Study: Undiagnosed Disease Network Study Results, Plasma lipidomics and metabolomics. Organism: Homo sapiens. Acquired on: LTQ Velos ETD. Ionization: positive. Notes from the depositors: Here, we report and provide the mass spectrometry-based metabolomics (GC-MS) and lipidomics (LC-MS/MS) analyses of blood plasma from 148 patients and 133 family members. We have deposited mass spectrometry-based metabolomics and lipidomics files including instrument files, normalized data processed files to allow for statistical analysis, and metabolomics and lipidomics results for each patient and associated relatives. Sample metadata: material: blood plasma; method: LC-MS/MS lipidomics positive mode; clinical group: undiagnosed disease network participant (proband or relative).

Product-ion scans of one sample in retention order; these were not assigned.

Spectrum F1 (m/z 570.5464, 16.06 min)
mz,RelativeIntensity
121.036,3
123.092,5
135.078,9
137.079,5
149.187,5
151.131,4
153.141,3
158.163,3
163.051,3
225.184,45
254.297,20
271.302,5
272.276,100
328.324,15
496.525,13
514.501,3

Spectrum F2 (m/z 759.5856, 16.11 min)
mz,RelativeIntensity
184.010,100
185.048,9
244.188,8
281.036,10
448.831,9
492.531,10
503.060,5
524.301,9
568.717,7
570.690,43
572.609,27
573.632,8
574.601,9
576.394,9
607.716,5
610.438,6
618.703,17
619.633,34
635.569,6
637.919,20
639.084,6
640.546,5
647.910,5
650.659,9
681.982,5
686.702,5
697.688,22
698.583,15
699.607,23
700.547,35
701.536,24
730.376,11
740.600,5
741.680,38
742.544,24
751.040,5

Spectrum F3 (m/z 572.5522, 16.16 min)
mz,RelativeIntensity
121.164,3
123.104,4
135.076,7
136.049,4
137.078,5
149.056,4
151.193,3
153.199,2
207.229,2
225.195,31
226.182,23
227.257,2
254.288,12
255.257,13
272.277,61
273.274,62
274.315,8
328.325,8
329.323,11
497.602,13
498.589,3
572.546,100

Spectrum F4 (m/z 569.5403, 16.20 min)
mz,RelativeIntensity
121.093,4
123.075,5
125.101,3
135.089,9
137.115,5
149.147,6
151.124,3
153.125,3
158.165,3
163.048,4
172.210,3
207.189,5
225.214,46
254.302,22
272.333,100
328.342,13
496.521,14
514.586,3

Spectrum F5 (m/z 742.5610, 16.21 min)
mz,RelativeIntensity
184.024,77
485.393,2
500.488,4
502.229,2
520.236,2
570.484,22
597.465,5
601.592,5
618.407,92
619.463,100
655.717,2
661.744,3
666.470,4
683.365,15
684.420,15
686.657,6
697.649,43
698.567,38
703.772,3
707.370,4
724.442,8
725.487,6

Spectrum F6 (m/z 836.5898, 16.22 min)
mz,RelativeIntensity
184.052,10
356.721,5
496.487,4
516.282,5
537.582,3
549.617,3
556.384,5
558.244,6
565.368,4
623.635,4
650.031,4
651.509,100
653.872,4
683.379,4
695.537,5
697.537,8
749.674,3
751.614,3
754.539,3
755.587,4
774.406,3
776.363,11
777.585,42
778.567,43
780.364,8
786.598,4
791.127,4
793.636,7
800.569,4
802.629,4
804.627,49
806.341,4
817.197,4
818.656,44
819.567,6
836.588,36

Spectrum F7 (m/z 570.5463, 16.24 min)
mz,RelativeIntensity
121.059,3
123.056,4
135.043,8
137.075,5
149.088,5
151.134,4
153.155,2
158.197,3
163.199,4
172.118,3
207.231,4
225.139,42
226.154,10
254.247,22
255.261,4
271.298,2
272.251,100
273.232,21
328.232,15
329.296,4
496.499,12
497.567,6

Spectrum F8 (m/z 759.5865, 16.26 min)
mz,RelativeIntensity
184.067,100
185.175,25
185.844,9
281.128,15
283.030,19
299.141,18
306.380,14
335.272,16
409.278,19
431.131,10
500.422,19
503.111,14
505.480,13
570.697,22
572.622,16
573.619,26
574.716,33
588.265,10
611.503,20
616.521,13
618.704,18
631.596,18
635.537,86
636.485,48
659.592,10
661.605,31
697.593,25
699.657,56
700.583,18
701.443,27
703.625,19
707.394,12
716.514,20
724.763,14
727.400,14
751.123,18

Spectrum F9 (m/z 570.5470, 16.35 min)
mz,RelativeIntensity
121.014,3
123.128,3
135.056,7
137.068,4
149.149,4
151.106,2
152.944,3
158.044,1
163.175,1
225.193,27
226.218,2
253.219,2
271.308,2
272.264,60
273.340,5
299.292,1
327.323,1
328.404,10
552.445,3
553.549,4
570.555,100

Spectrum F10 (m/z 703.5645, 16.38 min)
mz,RelativeIntensity
184.075,100
185.065,28
186.055,11
684.631,4
685.604,12

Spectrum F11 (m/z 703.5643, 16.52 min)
mz,RelativeIntensity
184.030,100
185.046,32
186.068,13
684.786,2
685.685,12

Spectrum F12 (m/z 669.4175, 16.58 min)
mz,RelativeIntensity
283.297,2
284.252,2
311.290,3
313.288,2
346.686,2
385.367,2
401.357,2
463.238,3
542.440,3
544.605,6
545.636,2
547.539,3
571.549,4
575.724,2
609.381,4
611.379,100
613.223,4
627.453,2
633.491,2
650.656,4
651.650,6

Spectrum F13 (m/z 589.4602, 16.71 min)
mz,RelativeIntensity
149.156,3
163.193,4
175.160,3
245.234,3
263.163,7
295.221,2
299.270,2
309.244,3
313.338,5
319.250,2
320.358,2
327.365,3
340.309,3
342.832,3
367.323,2
459.431,2
471.077,2
475.079,3
485.515,3
502.146,6
504.182,3
507.286,6
511.452,2
515.495,2
521.278,2
526.148,2
529.416,6
531.459,100
532.560,3
539.811,3
543.613,3
553.358,2
554.263,5
570.500,5
571.488,15
581.375,3

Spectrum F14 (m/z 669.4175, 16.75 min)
mz,RelativeIntensity
283.320,15
311.374,7
385.305,14
396.417,6
403.419,9
423.305,5
425.288,11
435.408,7
467.238,10
487.298,9
489.314,12
495.186,6
525.220,7
537.409,9
539.425,7
544.490,19
553.487,6
569.009,5
571.490,7
575.649,10
582.681,5
584.291,7
585.295,12
586.262,10
593.339,5
597.371,5
609.361,14
611.200,100
612.099,6
613.205,16
626.720,13
633.531,10
639.087,6
650.841,19
651.624,27
652.571,26

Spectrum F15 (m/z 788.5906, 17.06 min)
mz,RelativeIntensity
184.051,29
577.622,3
603.539,3
608.645,3
626.623,4
647.488,35
706.546,2
729.543,7
730.535,100
752.655,2
770.921,3

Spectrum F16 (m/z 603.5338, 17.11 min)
mz,RelativeIntensity
135.047,6
137.086,2
149.083,7
151.182,3
163.135,2
165.159,3
177.100,2
191.149,2
205.181,2
247.212,17
265.224,76
291.272,3
321.267,15
323.337,2
339.398,2
347.325,2
361.294,2
529.504,14
545.377,2
547.623,4
585.321,3
603.529,100

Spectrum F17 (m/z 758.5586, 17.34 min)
mz,RelativeIntensity
184.015,100
184.996,29
186.008,12

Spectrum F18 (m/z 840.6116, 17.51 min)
mz,RelativeIntensity
184.164,10
424.802,3
603.506,18
627.556,9
644.588,3
655.622,24
657.555,7
718.791,2
780.630,15
781.510,51
782.555,100
796.969,4
802.532,46
803.467,17
808.648,3
822.550,2

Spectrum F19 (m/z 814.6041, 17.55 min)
mz,RelativeIntensity
627.513,13
628.526,21
629.500,100
755.859,3
756.517,51

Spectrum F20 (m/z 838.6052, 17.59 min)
mz,RelativeIntensity
653.576,96
740.639,3
778.595,19
779.604,5
780.596,100
786.491,3
803.567,3

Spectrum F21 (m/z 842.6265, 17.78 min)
mz,RelativeIntensity
518.598,2
599.556,2
771.543,8
783.653,21
784.598,100
802.063,2
804.582,51
805.689,20
828.528,3

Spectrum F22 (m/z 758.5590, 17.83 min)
mz,RelativeIntensity
125.000,3
184.073,100
185.077,23
186.078,10

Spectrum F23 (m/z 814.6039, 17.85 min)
mz,RelativeIntensity
627.647,12
628.577,17
629.528,100
673.547,4
755.670,3
756.582,82

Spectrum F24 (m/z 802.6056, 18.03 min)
mz,RelativeIntensity
99.060,4
124.999,5
146.982,19
164.172,5
184.073,100
188.048,5
212.791,5
282.120,5
285.137,4
363.802,5
445.223,5
520.302,5
528.122,5
541.822,6
597.476,6
619.467,35
654.619,5
720.458,11
756.007,5

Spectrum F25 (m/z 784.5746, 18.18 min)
mz,RelativeIntensity
184.014,100
185.032,20
186.043,6
725.453,3

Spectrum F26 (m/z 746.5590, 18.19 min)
mz,RelativeIntensity
184.041,100
185.022,28
186.033,11
362.219,16
385.215,6
605.545,2
621.737,4
622.534,35
728.521,3
746.553,5

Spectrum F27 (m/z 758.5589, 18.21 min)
mz,RelativeIntensity
184.017,100
185.034,31
186.025,12
502.316,3
535.534,2
634.475,7
698.420,5
699.585,3

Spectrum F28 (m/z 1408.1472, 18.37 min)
mz,RelativeIntensity
685.590,2
686.579,3
703.568,90
704.559,100
705.566,23
717.611,3
718.626,5
886.609,56
887.605,83
888.601,21

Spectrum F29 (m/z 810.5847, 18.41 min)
mz,RelativeIntensity
184.043,100
185.044,31
186.060,16
187.175,3

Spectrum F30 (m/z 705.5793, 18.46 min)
mz,RelativeIntensity
125.000,3
184.073,100
185.077,26
186.078,11

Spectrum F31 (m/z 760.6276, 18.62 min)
mz,RelativeIntensity
146.982,10
184.073,7
537.570,3
555.582,2
577.563,100
701.555,50
760.628,4

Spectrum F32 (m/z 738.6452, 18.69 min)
mz,RelativeIntensity
184.075,100
185.092,16
721.681,16

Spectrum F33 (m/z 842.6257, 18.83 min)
mz,RelativeIntensity
605.597,4
657.571,4
783.722,22
784.580,100
785.341,2
804.617,25
805.655,8
824.481,2

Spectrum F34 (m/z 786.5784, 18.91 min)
mz,RelativeIntensity
125.000,5
184.073,100
185.077,40
186.078,39
187.081,8
645.485,5

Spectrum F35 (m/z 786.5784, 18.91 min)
mz,RelativeIntensity
184.058,100
185.046,41
186.056,36
187.065,7
645.548,23
743.466,31

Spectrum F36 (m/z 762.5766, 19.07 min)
mz,RelativeIntensity
125.000,4
184.073,100
185.077,46
186.078,47
187.081,10

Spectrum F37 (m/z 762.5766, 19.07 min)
mz,RelativeIntensity
184.053,100
185.035,50
186.069,54
187.036,12
187.990,3

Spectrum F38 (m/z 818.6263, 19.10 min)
mz,RelativeIntensity
184.122,28
759.648,24
760.622,100
761.261,4
780.753,6
781.679,2

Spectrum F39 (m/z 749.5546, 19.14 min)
mz,RelativeIntensity
184.186,28
311.250,10
359.398,24
360.320,25
362.303,10
388.394,42
389.429,12
390.310,100
391.330,100
391.960,7
483.359,6
608.579,13
625.738,18
731.781,36

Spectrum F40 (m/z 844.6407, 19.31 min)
mz,RelativeIntensity
184.007,8
502.524,2
773.623,7
784.731,4
785.589,18
786.623,100
806.701,31
807.615,9
826.466,2
